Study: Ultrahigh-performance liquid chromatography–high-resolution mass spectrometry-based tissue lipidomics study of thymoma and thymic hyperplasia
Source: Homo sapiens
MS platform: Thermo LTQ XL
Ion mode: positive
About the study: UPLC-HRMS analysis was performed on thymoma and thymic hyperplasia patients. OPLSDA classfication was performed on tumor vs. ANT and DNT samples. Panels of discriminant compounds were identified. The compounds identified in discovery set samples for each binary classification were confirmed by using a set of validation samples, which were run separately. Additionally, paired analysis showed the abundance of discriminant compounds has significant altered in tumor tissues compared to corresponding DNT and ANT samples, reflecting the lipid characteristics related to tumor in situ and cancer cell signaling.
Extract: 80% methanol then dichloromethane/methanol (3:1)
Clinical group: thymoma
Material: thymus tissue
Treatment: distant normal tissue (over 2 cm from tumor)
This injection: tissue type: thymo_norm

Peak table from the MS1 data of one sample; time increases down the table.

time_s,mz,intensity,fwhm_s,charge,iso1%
510,708.480,1.2e4,11,1,71
510,744.568,9.5e3,15,-,-
510,839.621,8.3e3,20,-,-
510,744.559,6.1e3,8,-,-
510,680.450,5.9e3,10,1,66
511,113.107,5.1e4,78,1,4
511,862.628,3.9e4,24,-,-
511,686.569,2.0e4,11,1,42
511,658.538,1.7e4,12,1,36
511,792.586,1.2e4,11,-,-
512,137.045,1.3e4,48,-,-
512,184.169,1.0e4,57,-,-
513,221.059,9.2e3,14,-,-
513,141.113,7.4e3,20,-,-
514,116.143,3.4e4,40,-,-
514,250.955,3.1e4,36,-,-
514,117.138,2.5e4,24,-,-
514,274.273,2.2e4,34,-,-
514,130.158,1.8e4,22,-,-
514,125.107,1.7e4,17,-,-
514,530.345,1.2e4,28,-,-
514,267.982,8.1e3,62,-,-
514,114.065,7.0e3,8,-,-
515,174.160,7.0e4,37,-,-
515,330.336,1.8e4,36,1,21
515,104.106,1.5e4,14,-,-
515,719.604,1.4e4,12,-,-
515,195.122,1.1e4,39,-,-
515,150.112,9.2e3,5,-,-
515,134.986,6.3e3,8,-,-
516,145.169,5.8e4,36,1,4
516,436.340,3.9e4,13,1,19
516,171.149,3.8e4,39,-,-
516,115.122,3.2e4,33,-,-
516,100.111,1.5e4,11,-,-
516,139.122,9.5e3,14,-,-
516,302.304,7.9e3,31,1,34
516,251.143,6.8e3,49,-,-
517,429.403,5.1e4,35,1,22
517,111.091,2.6e4,33,-,-
517,358.366,1.6e4,35,-,-
517,324.216,1.3e4,11,-,-
517,636.554,9.8e3,8,1,47
517,116.106,9.7e3,19,-,-
517,186.043,8.8e3,23,-,-
517,265.007,6.2e3,35,-,-
518,311.013,6.1e4,86,-,-
518,776.555,2.0e4,28,-,-
518,103.122,9.8e3,20,-,-
519,609.525,7.2e3,7,-,-
519,611.606,5.7e3,10,-,-
520,608.522,1.1e4,10,-,-
520,1121.085,9.0e3,5,-,-
521,838.555,6.1e4,14,1,47
521,726.543,4.3e4,10,1,41
521,1076.027,2.4e4,6,1,84
522,520.507,7.9e4,10,1,29
522,560.498,1.1e4,10,-,-
522,1122.088,1.0e4,5,-,-
522,539.508,7.6e3,7,-,-
522,822.540,6.5e3,6,-,-
523,744.603,7.7e3,9,-,-
524,538.499,1.3e4,10,-,-
524,846.632,1.1e4,15,1,63
524,538.539,7.8e3,12,-,-
525,756.548,3.9e4,12,1,47
525,734.280,1.5e4,10,2,83
525,778.570,1.4e4,13,1,49
525,700.526,1.2e4,12,-,-
525,754.562,9.3e3,10,-,-
525,772.520,8.4e3,14,-,-
525,840.572,6.4e3,16,-,-
525,783.604,6.3e3,13,-,-
525,735.373,5.7e3,5,3,153
526,850.533,2.1e4,14,1,48
526,734.832,9.8e3,12,2,60
526,734.377,9.4e3,13,2,107
526,735.379,7.9e3,7,-,-
526,735.794,6.7e3,6,-,-
526,241.481,6.4e3,6,-,-
526,734.195,5.7e3,7,-,-
527,734.631,7.8e4,12,1,43
527,734.524,7.0e4,12,1,47
527,734.493,5.4e4,12,1,51
527,734.649,4.4e4,10,-,-
527,734.468,4.2e4,13,1,47
527,734.665,4.0e4,15,1,29
527,734.680,3.6e4,13,-,-
527,734.453,2.5e4,13,1,46
527,731.628,1.8e4,5,1,45
527,734.356,1.3e4,12,3,201
527,760.746,1.2e4,5,-,-
527,734.811,1.2e4,14,-,-
527,734.960,1.1e4,6,2,109
527,734.306,1.0e4,5,2,121
527,734.901,1.0e4,5,-,-
527,1125.348,8.8e3,8,-,-
527,760.989,8.1e3,7,-,-
527,735.011,8.1e3,5,-,-
527,801.565,7.1e3,12,1,62
527,163.128,6.8e3,7,-,-
528,798.596,3.7e4,14,1,54
528,196.808,2.9e4,9,-,-
528,762.611,2.1e4,5,-,-
528,183.895,1.6e4,15,-,-
528,429.298,1.3e4,7,-,-
528,734.928,1.1e4,6,2,103
528,183.770,1.1e4,12,-,-
528,1135.841,7.4e3,6,-,-
528,734.913,7.3e3,7,-,-
528,728.823,6.7e3,10,-,-
528,734.223,6.6e3,8,-,-
528,734.209,6.4e3,7,-,-
528,735.228,5.8e3,6,-,-
529,183.645,3.5e4,15,2,14
529,196.804,2.9e4,6,-,-
529,734.853,1.5e4,8,2,71
529,1149.335,1.4e4,7,1,78
529,782.601,1.2e4,18,-,-
529,734.891,9.2e3,5,3,73
529,734.243,7.3e3,8,-,-
529,163.239,6.6e3,6,-,-
530,735.601,7.8e4,14,1,24
530,731.638,1.8e4,13,1,46
530,735.438,1.7e4,14,1,30
530,734.803,1.3e4,15,-,-
530,734.262,1.2e4,8,2,98
530,734.336,1.1e4,13,-,-
530,186.976,1.0e4,14,-,-
530,734.871,1.0e4,13,-,-
530,735.728,1.0e4,10,-,-
530,735.336,9.6e3,7,3,157
530,734.937,7.6e3,10,-,-
531,734.641,6.1e4,14,1,37
531,734.673,3.1e4,15,1,49
531,738.578,2.9e4,15,-,-
531,734.475,2.6e4,14,1,49
531,734.695,2.5e4,14,1,37
531,762.637,1.5e4,7,-,-
531,734.312,1.4e4,10,2,90
531,736.886,1.1e4,12,-,-
531,735.688,1.1e4,8,-,-
531,735.404,1.1e4,9,-,-
531,734.904,1.1e4,4,2,108
531,734.251,8.1e3,8,-,-
531,761.439,7.9e3,8,-,-
531,1142.259,6.8e3,14,-,-
531,734.976,6.5e3,12,-,-
531,166.019,1.9e4,10,-,-
531,735.659,1.4e4,12,-,-
531,166.130,1.3e4,12,-,-
531,198.687,1.1e4,18,-,-
531,734.991,1.0e4,10,-,-
531,734.321,9.2e3,12,2,131
531,198.683,6.7e3,20,-,-
532,760.492,4.9e4,16,-,-
532,763.609,3.6e4,13,1,40
532,762.560,3.2e4,4,-,-
532,186.854,2.3e4,13,-,-
532,760.772,2.1e4,12,2,47
532,736.598,1.6e4,15,-,-
532,734.861,1.5e4,10,-,-
532,734.289,1.0e4,15,-,-
532,198.689,1.0e4,7,-,-
532,1162.352,9.7e3,8,-,-
532,1149.851,9.5e3,12,-,-
532,761.159,6.9e3,12,-,-
533,760.461,3.5e4,17,1,35
533,198.691,2.5e4,15,-,-
533,760.320,1.4e4,20,2,131
533,761.058,9.2e3,19,-,-
533,1111.631,6.8e3,14,-,-
534,196.810,3.0e4,3,-,-
534,783.568,2.8e4,18,-,-
534,761.682,2.6e4,14,1,36
534,760.345,1.9e4,21,-,-
534,760.286,1.7e4,13,1,57
534,760.262,1.3e4,7,-,-
534,186.982,1.1e4,12,-,-
534,196.888,8.6e3,27,-,-
534,763.298,7.6e3,8,3,70
534,190.803,6.3e3,13,-,-
535,734.535,7.3e4,4,-,-
535,760.500,6.7e4,17,1,58
535,760.714,5.1e4,13,1,42
535,760.445,4.8e4,11,1,56
535,760.682,4.7e4,13,1,52
535,760.748,3.1e4,18,1,49
535,760.382,2.2e4,16,1,60
535,761.213,1.3e4,12,-,-
535,761.403,1.2e4,13,3,80
535,761.042,9.9e3,15,3,131
535,1162.852,7.3e3,13,-,-
535,760.042,6.0e3,12,-,-
536,768.549,6.3e4,19,1,56
536,190.148,5.2e4,21,2,15
536,761.636,4.3e4,24,-,-
536,761.653,4.0e4,18,-,-
536,196.805,3.6e4,5,-,-
536,760.356,2.4e4,12,3,200
536,761.358,1.9e4,10,3,132
536,168.909,1.8e4,9,-,-
536,761.704,1.7e4,13,-,-
536,760.335,1.5e4,21,2,108
536,169.021,1.5e4,9,-,-
536,760.212,1.5e4,15,-,-
536,760.927,1.2e4,11,1,72
536,761.147,1.2e4,13,3,206
536,760.133,1.1e4,8,-,-
536,877.553,1.1e4,22,-,-
536,761.125,9.4e3,10,3,214
536,761.092,8.5e3,12,-,-
536,315.410,8.4e3,13,-,-
536,1138.858,7.4e3,11,-,-
536,196.727,7.2e3,16,-,-
536,524.665,6.8e3,4,-,-
537,273.493,2.4e4,25,-,-
537,190.399,2.2e4,21,-,-
537,190.274,2.2e4,14,-,-
537,198.699,1.9e4,5,-,-
537,760.311,1.8e4,17,2,126
537,429.307,1.6e4,13,-,-
537,763.025,1.6e4,19,1,59
537,759.583,1.4e4,20,-,-
537,965.932,1.3e4,17,-,-
537,771.571,1.2e4,16,2,79
537,760.960,1.2e4,15,3,80
537,798.537,1.2e4,21,-,-
537,760.988,1.1e4,19,3,102
537,833.579,9.3e3,5,-,-
537,754.531,9.0e3,20,-,-
537,766.713,8.4e3,23,-,-
537,198.704,7.8e3,15,-,-
538,760.914,1.7e4,14,2,113
538,760.262,1.6e4,13,1,63
538,760.977,1.3e4,16,3,84
538,761.116,1.2e4,12,-,-
538,761.165,1.2e4,10,3,209
538,761.250,1.2e4,8,-,-
538,761.176,9.8e3,15,-,-
538,760.116,8.7e3,8,-,-
538,761.227,8.4e3,10,-,-
538,760.139,8.1e3,12,-,-
538,761.881,7.4e3,4,-,-
539,782.564,5.1e4,23,-,-
539,762.569,4.2e4,6,-,-
539,760.864,2.1e4,13,3,73
539,760.891,2.1e4,11,2,72
539,760.849,1.6e4,20,2,73
539,760.271,1.5e4,10,1,69
539,760.297,1.3e4,13,2,141
539,761.013,1.2e4,12,3,97
539,761.258,1.2e4,13,2,124
539,761.002,9.7e3,17,-,-
539,797.083,9.5e3,16,-,-
539,811.578,5.9e4,5,-,-
539,761.523,3.9e4,18,-,-
539,760.397,2.9e4,16,2,46
539,618.198,1.4e4,17,-,-
539,761.370,1.2e4,13,-,-
539,761.024,1.1e4,13,-,-
539,776.540,8.1e3,26,-,-
540,810.680,3.7e4,8,1,54
540,795.570,2.9e4,13,-,-
540,283.741,2.9e4,30,-,-
540,810.516,2.4e4,16,1,56
540,810.495,1.8e4,12,-,-
540,810.714,1.7e4,16,1,64
540,241.487,8.9e3,15,-,-
540,174.578,8.3e3,7,-,-
540,813.286,7.4e3,13,-,-
540,755.519,6.8e3,13,-,-
541,761.623,7.0e4,12,-,-
541,810.552,6.0e4,13,-,-
541,761.541,5.5e4,8,1,21
541,810.533,4.3e4,14,-,-
541,820.616,4.2e4,15,1,61
541,734.605,3.5e4,6,-,-
541,811.663,2.7e4,12,-,-
541,876.549,2.4e4,22,-,-
541,761.484,2.3e4,14,-,-
541,760.840,2.3e4,16,1,38
541,810.483,2.2e4,7,-,-
541,812.637,1.8e4,14,-,-
541,794.765,1.7e4,14,-,-
541,760.947,1.6e4,16,-,-
541,761.233,1.5e4,7,2,130
541,812.647,1.3e4,6,-,-
541,760.327,1.3e4,17,-,-
541,760.936,1.2e4,21,2,145
541,761.071,1.1e4,16,-,-
541,761.809,1.1e4,14,-,-
541,761.135,1.0e4,12,3,173
541,761.334,9.9e3,11,2,87
541,196.370,9.6e3,13,-,-
541,174.466,8.4e3,9,-,-
541,196.728,8.3e3,8,-,-
541,196.382,7.9e3,14,-,-
542,810.672,4.0e4,15,1,50
542,196.808,3.8e4,21,-,-
542,706.572,3.7e4,13,1,39
542,196.251,1.8e4,13,-,-
542,810.429,1.5e4,14,3,131
542,760.302,1.1e4,13,-,-
542,760.980,1.1e4,5,-,-
542,786.521,1.1e4,9,-,-
542,836.580,9.6e3,11,-,-
542,810.344,8.6e3,11,-,-
542,198.705,6.3e3,17,-,-
542,810.292,5.9e3,5,-,-
543,198.693,2.1e4,9,-,-
543,811.689,1.2e4,17,-,-
543,848.554,1.2e4,22,-,-
543,760.225,1.1e4,8,-,-
543,784.584,9.2e3,25,-,-
543,762.441,7.7e3,6,-,-
543,763.328,6.1e3,8,-,-
544,760.676,3.7e4,9,-,-
544,814.608,3.5e4,14,-,-
544,202.652,2.8e4,16,-,-
544,564.533,1.4e4,13,-,-
544,202.903,1.4e4,14,-,-
544,833.592,6.7e3,8,-,-
544,810.226,5.9e3,7,-,-
545,760.639,7.6e4,6,-,-
545,760.406,1.7e4,8,-,-
545,760.828,1.6e4,7,-,-
545,760.420,1.6e4,7,2,52
545,811.490,1.4e4,10,-,-
545,429.320,1.2e4,5,-,-
545,794.775,1.2e4,10,-,-
545,761.178,9.1e3,10,-,-
546,757.622,6.0e4,18,-,-
546,794.567,5.9e4,15,-,-
546,634.538,4.9e4,16,1,45
546,810.524,3.6e4,13,1,60
546,810.695,3.0e4,16,1,43
546,761.514,2.7e4,12,-,-
546,786.715,1.3e4,10,-,-
546,820.571,8.9e3,9,-,-
546,613.183,7.4e3,6,-,-
547,832.578,2.2e4,19,-,-
547,786.665,1.7e4,7,-,-
547,198.696,1.6e4,14,-,-
547,810.438,1.4e4,9,-,-
547,786.747,1.2e4,8,-,-
547,796.582,1.1e4,10,-,-
548,839.621,1.9e4,18,-,-
548,733.593,1.8e4,14,-,-
548,810.418,1.3e4,10,-,-
548,809.591,9.6e3,14,-,-
548,786.731,8.3e3,10,-,-
548,193.359,7.9e3,17,-,-
548,810.364,7.6e3,12,-,-
548,1188.874,7.5e3,6,-,-
548,772.609,1.8e4,16,-,-
548,810.792,1.2e4,15,1,67
548,787.550,1.2e4,12,-,-
548,786.778,1.1e4,5,-,-
548,738.541,9.0e3,16,-,-
548,198.701,8.8e3,10,-,-
548,888.644,8.8e3,14,-,-
548,836.653,7.9e3,8,-,-
548,122.125,6.5e3,8,-,-
548,821.073,6.1e3,9,-,-
548,849.557,5.9e3,16,-,-
549,734.543,1.6e4,8,-,-
549,833.581,1.3e4,15,-,-
549,718.572,7.6e3,13,-,-
550,787.640,4.2e4,9,-,-
550,786.650,3.0e4,10,1,47
550,760.679,2.5e4,6,-,-
550,758.625,2.4e4,20,-,-
550,811.533,1.2e4,7,-,-
550,811.705,1.1e4,6,-,-
551,810.348,6.6e3,10,2,76
552,732.589,3.4e4,17,-,-
552,932.618,2.5e4,13,1,57
552,926.565,1.4e4,19,-,-
552,608.523,6.8e3,15,-,-
552,786.788,6.7e3,6,-,-
553,750.542,4.7e4,15,-,-
553,787.567,3.1e4,17,-,-
553,811.649,3.1e4,14,1,33
553,760.540,3.0e4,7,1,45
553,761.626,2.7e4,6,-,-
553,810.551,2.5e4,6,-,-
553,794.750,8.1e3,42,-,-
553,746.568,6.5e3,17,1,52
554,786.539,2.5e4,26,-,-
554,760.524,2.4e4,6,1,51
554,810.531,2.2e4,5,1,45
554,798.624,1.3e4,16,-,-
554,808.618,7.6e3,13,-,-
554,429.345,6.5e3,6,-,-
555,813.634,1.1e4,7,-,-
556,177.033,8.2e4,12,-,-
556,906.602,1.5e4,12,-,-
556,873.651,7.4e3,12,-,-
557,782.604,3.8e4,13,1,50
